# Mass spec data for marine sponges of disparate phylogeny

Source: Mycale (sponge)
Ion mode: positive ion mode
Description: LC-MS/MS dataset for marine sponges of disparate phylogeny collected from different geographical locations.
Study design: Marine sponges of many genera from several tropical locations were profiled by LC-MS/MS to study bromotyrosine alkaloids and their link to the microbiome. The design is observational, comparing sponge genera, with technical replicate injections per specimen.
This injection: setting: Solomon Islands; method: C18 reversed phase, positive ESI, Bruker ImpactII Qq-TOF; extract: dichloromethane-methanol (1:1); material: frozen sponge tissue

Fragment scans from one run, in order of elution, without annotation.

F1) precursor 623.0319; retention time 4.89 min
[
331.953,262
393.969,318
413.978,207
415.973,175
455.987,250
475.993,260
477.988,422
540.004,829
558.015,313
623.031,1000
]

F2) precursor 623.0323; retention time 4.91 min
[
125.991,130
289.943,129
331.953,181
351.960,154
393.969,341
413.977,175
415.973,235
455.988,249
475.994,376
477.989,364
540.006,928
558.016,335
623.032,1000
]

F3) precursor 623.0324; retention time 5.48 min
[
289.943,149
331.954,217
351.960,146
393.970,397
413.977,171
415.973,158
455.988,246
475.995,256
477.989,459
540.007,815
558.018,347
623.033,1000
]

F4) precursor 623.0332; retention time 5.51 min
[
331.954,237
351.961,145
393.970,317
413.977,252
415.974,167
455.987,235
475.995,263
477.990,362
540.007,821
541.009,147
558.019,303
623.033,1000
]

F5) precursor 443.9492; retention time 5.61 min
[
185.967,151
187.965,169
213.963,65
215.960,75
255.973,503
256.973,76
257.971,586
258.974,64
303.960,64
338.870,70
340.867,206
342.865,238
441.951,847
443.949,1000
]

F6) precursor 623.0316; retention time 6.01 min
[
269.938,133
289.943,124
331.952,185
351.960,153
393.971,263
413.975,219
415.972,162
455.987,228
475.993,285
477.989,423
540.005,858
558.017,392
623.033,1000
]

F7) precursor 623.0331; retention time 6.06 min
[
331.955,131
351.964,121
393.971,326
413.977,211
415.972,201
455.987,259
475.994,269
477.990,461
540.006,762
558.017,358
623.032,1000
]

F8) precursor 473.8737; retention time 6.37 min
[
102.055,272
117.079,86
471.876,279
473.873,1000
]

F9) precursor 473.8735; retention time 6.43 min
[
102.055,180
117.079,59
471.876,278
473.873,1000
]

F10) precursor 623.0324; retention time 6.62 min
[
331.953,161
351.959,149
393.970,297
413.977,188
415.972,220
455.988,290
475.993,262
477.989,403
540.006,959
558.016,319
623.032,1000
]

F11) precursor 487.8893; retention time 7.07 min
[
116.071,416
117.073,22
131.094,57
144.102,23
263.860,22
289.877,19
290.883,17
342.778,30
344.778,20
485.891,288
487.888,1000
]

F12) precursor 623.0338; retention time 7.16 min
[
331.954,167
351.961,134
393.971,239
413.978,174
415.974,172
455.989,178
475.993,239
477.989,315
540.007,755
541.009,108
558.018,274
623.033,1000
]

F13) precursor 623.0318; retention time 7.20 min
[
289.944,127
331.953,138
351.960,111
393.971,275
413.978,172
415.971,167
455.988,228
475.994,179
477.989,385
540.007,746
558.017,321
623.033,1000
]

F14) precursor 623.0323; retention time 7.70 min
[
289.944,112
331.955,147
351.961,161
393.971,367
413.978,199
415.973,142
455.987,348
475.995,260
477.990,463
540.006,869
541.009,141
558.019,285
623.033,1000
]

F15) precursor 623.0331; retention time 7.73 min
[
125.992,96
331.954,266
351.961,134
393.970,283
413.977,213
415.974,186
455.988,271
475.993,338
477.989,414
540.006,893
558.017,339
623.032,1000
]

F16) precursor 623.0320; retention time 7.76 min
[
289.943,138
331.954,160
351.960,127
393.970,290
413.979,170
415.972,141
455.988,287
457.986,94
475.992,329
477.990,364
540.006,860
541.009,92
558.017,306
623.032,1000
]

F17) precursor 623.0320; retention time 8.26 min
[
331.954,191
351.961,131
393.970,327
413.977,209
415.973,219
455.987,232
475.994,265
477.990,427
540.006,893
541.011,126
558.018,306
623.033,1000
]

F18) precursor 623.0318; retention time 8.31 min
[
289.943,157
331.954,241
351.961,175
393.970,326
413.978,196
415.972,256
455.987,214
475.993,279
477.990,419
540.007,909
558.016,352
623.032,1000
]

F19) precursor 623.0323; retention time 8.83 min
[
269.937,115
331.954,167
351.960,121
393.969,292
413.979,204
415.974,123
455.987,249
457.983,126
475.994,304
477.990,385
540.007,797
541.008,117
558.017,294
623.033,1000
]

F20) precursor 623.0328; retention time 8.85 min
[
331.955,148
351.960,129
393.971,340
413.976,196
415.973,141
455.987,264
475.993,275
477.990,408
540.007,855
558.018,335
623.033,1000
]

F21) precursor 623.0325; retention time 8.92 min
[
269.938,116
331.954,182
351.961,127
393.970,356
413.977,211
415.972,207
455.988,269
475.994,234
477.990,410
540.007,901
558.017,320
623.033,1000
]

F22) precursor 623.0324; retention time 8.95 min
[
331.955,157
351.959,126
393.970,259
413.977,214
415.973,104
455.988,244
475.993,279
477.989,340
540.006,703
558.018,238
623.032,1000
]

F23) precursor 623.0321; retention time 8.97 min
[
331.953,190
351.960,143
393.972,276
413.978,149
415.972,123
455.986,237
475.993,268
477.990,339
540.007,814
558.016,295
623.032,1000
]

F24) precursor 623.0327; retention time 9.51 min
[
269.936,136
289.944,140
331.953,167
351.959,116
393.971,374
413.976,199
415.973,143
455.989,207
475.993,287
477.990,419
540.006,939
558.018,358
623.032,1000
]

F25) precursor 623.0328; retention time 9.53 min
[
331.952,160
351.959,114
393.971,301
413.977,163
415.971,125
455.988,237
475.994,269
477.989,427
540.007,766
541.008,151
558.016,301
623.032,1000
]

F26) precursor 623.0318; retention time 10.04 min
[
269.936,129
331.953,151
351.960,131
393.971,306
413.977,197
415.972,155
455.987,168
475.992,280
477.990,360
540.005,772
558.016,310
623.033,1000
]

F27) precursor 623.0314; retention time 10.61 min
[
331.954,190
351.960,163
393.971,296
413.978,209
415.974,133
455.987,271
475.995,229
477.989,378
540.007,799
541.010,105
558.016,316
623.032,1000
]

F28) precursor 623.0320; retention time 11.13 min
[
289.943,136
331.953,163
351.960,129
393.970,298
413.978,151
415.971,231
455.989,238
475.995,266
477.990,277
540.007,733
558.016,370
623.032,1000
]

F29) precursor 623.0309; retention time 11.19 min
[
331.955,165
351.960,147
393.971,347
413.979,198
415.974,147
455.988,229
475.995,275
477.991,366
540.006,825
558.017,341
623.032,1000
]

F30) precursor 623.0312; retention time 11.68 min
[
331.954,208
393.970,390
413.978,250
415.973,242
455.989,205
475.992,388
477.990,523
540.006,955
558.017,355
623.033,1000
]

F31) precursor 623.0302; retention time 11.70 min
[
289.942,182
331.955,146
393.971,326
413.976,234
415.972,174
455.988,284
475.994,247
477.989,408
540.007,806
558.016,269
623.032,1000
]

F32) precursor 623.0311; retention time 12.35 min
[
475.993,304
477.991,269
540.007,761
623.034,1000
]

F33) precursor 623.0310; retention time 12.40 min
[
393.969,329
475.996,280
477.988,329
540.007,777
558.018,257
623.031,1000
]

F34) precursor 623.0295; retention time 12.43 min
[
393.971,266
413.975,194
455.986,243
475.994,228
477.990,343
540.006,759
558.015,345
623.032,1000
]

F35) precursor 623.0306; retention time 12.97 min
[
184.073,338
393.971,303
413.976,258
455.987,252
475.994,250
477.988,464
540.007,823
558.016,334
623.033,1000
]

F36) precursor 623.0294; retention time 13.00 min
[
393.971,269
455.986,250
477.991,365
540.007,794
558.016,332
623.034,1000
]

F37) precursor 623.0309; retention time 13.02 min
[
393.972,332
455.990,272
475.992,273
477.990,431
540.007,835
558.017,286
623.033,1000
]

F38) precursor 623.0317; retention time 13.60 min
[
184.073,452
477.991,327
540.006,741
623.032,1000
]

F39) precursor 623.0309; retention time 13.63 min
[
393.971,353
475.992,337
540.007,1000
558.017,329
623.032,943
]

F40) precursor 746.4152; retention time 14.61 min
[
168.078,53
184.073,1000
185.077,41
189.030,85
241.062,103
245.093,188
401.209,323
402.211,56
701.358,167
702.361,65
744.592,49
746.415,86
]

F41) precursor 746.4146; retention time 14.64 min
[
83.049,50
168.077,52
184.073,1000
185.077,56
189.031,114
241.061,145
245.093,254
401.209,486
402.213,77
701.358,254
702.362,112
746.417,133
]

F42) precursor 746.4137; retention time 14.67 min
[
168.078,72
184.073,1000
189.031,98
241.062,112
245.093,255
401.209,366
402.212,78
701.358,229
702.361,88
744.588,45
746.417,102
]

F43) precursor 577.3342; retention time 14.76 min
[
104.106,46
119.085,1000
120.088,86
129.054,59
133.064,166
135.081,59
263.127,192
264.131,43
397.200,82
421.367,71
531.274,305
532.277,116
577.336,102
]

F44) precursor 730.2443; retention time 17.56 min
[
104.107,53
168.078,162
184.073,1000
730.246,59
]

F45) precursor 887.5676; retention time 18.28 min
[
184.074,126
531.241,223
532.244,82
548.244,72
549.251,186
559.236,184
560.239,66
591.262,1000
592.266,384
593.268,78
608.265,165
609.273,467
610.276,173
887.571,688
]

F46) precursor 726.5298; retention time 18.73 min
[
119.086,1000
120.089,126
129.055,49
681.475,94
724.642,191
726.532,245
]

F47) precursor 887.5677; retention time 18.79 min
[
531.240,237
532.244,81
548.244,73
549.251,212
550.255,69
559.235,180
560.238,69
591.262,1000
592.265,394
593.268,76
608.265,186
609.272,541
610.275,209
887.571,774
]

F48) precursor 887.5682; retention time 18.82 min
[
531.241,240
532.245,82
548.244,80
549.251,208
550.255,78
559.236,175
560.239,60
591.262,1000
592.266,397
593.269,72
608.265,185
609.272,546
610.275,212
887.571,846
]

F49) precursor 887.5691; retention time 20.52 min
[
531.239,225
532.243,82
548.244,67
549.250,204
550.254,82
559.235,170
560.238,58
591.261,1000
592.264,389
593.267,77
608.263,189
609.271,539
610.274,211
887.569,688
]

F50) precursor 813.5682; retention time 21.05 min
[
146.982,113
184.073,807
185.077,52
534.263,326
535.270,1000
536.273,356
537.275,50
810.598,73
811.606,57
813.568,694
]

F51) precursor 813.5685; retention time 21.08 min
[
146.981,111
184.073,881
185.076,63
534.262,277
535.270,1000
536.273,326
537.277,70
539.265,57
810.599,51
811.601,56
813.567,682
]

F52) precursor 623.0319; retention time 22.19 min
[
331.954,198
393.970,430
413.976,178
415.972,208
455.987,278
475.994,268
477.989,372
540.006,787
558.018,305
623.032,1000
]

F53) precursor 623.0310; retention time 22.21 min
[
331.954,259
393.972,274
413.976,226
415.973,154
455.988,320
475.994,275
477.990,369
540.006,828
558.019,278
623.033,1000
]

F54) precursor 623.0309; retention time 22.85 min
[
289.943,108
331.954,119
351.959,88
393.971,256
413.976,195
415.974,129
455.987,260
457.984,88
475.994,230
477.989,315
540.006,701
541.008,106
558.017,234
623.032,1000
]

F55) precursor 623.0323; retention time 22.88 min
[
289.942,114
331.953,150
351.961,91
373.964,93
393.971,328
413.977,212
415.973,183
455.986,203
475.995,248
477.990,420
540.006,760
541.011,98
558.017,339
623.032,1000
]

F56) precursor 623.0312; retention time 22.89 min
[
269.937,104
331.954,246
351.960,157
353.956,106
393.971,332
413.977,211
415.973,181
455.988,267
475.995,295
477.989,404
540.007,986
541.012,97
558.018,335
623.033,1000
]

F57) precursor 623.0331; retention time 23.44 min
[
269.938,120
289.944,138
291.938,113
331.954,191
351.962,110
393.969,342
413.978,219
415.972,219
455.986,299
475.993,294
477.990,343
540.007,816
558.017,279
623.032,1000
]

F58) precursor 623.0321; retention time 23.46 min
[
331.953,210
351.958,153
393.971,378
413.979,159
415.972,215
455.988,240
475.994,315
477.990,343
540.008,878
541.008,120
558.017,343
623.032,1000
]

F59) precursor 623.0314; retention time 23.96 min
[
269.936,91
331.954,172
351.960,99
393.970,292
413.976,144
415.973,125
455.987,152
457.983,89
475.994,239
477.990,368
540.006,681
558.017,253
623.032,1000
]

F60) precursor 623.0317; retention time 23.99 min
[
269.938,117
289.943,116
331.953,195
351.959,139
393.972,389
413.976,280
415.974,151
455.987,284
475.995,340
477.990,383
540.007,913
541.009,128
558.018,332
623.033,1000
]

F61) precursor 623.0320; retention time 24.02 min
[
331.954,166
351.960,107
393.971,300
413.978,203
415.972,180
455.990,246
475.995,277
477.990,313
540.007,783
541.014,99
558.017,323
623.032,1000
]
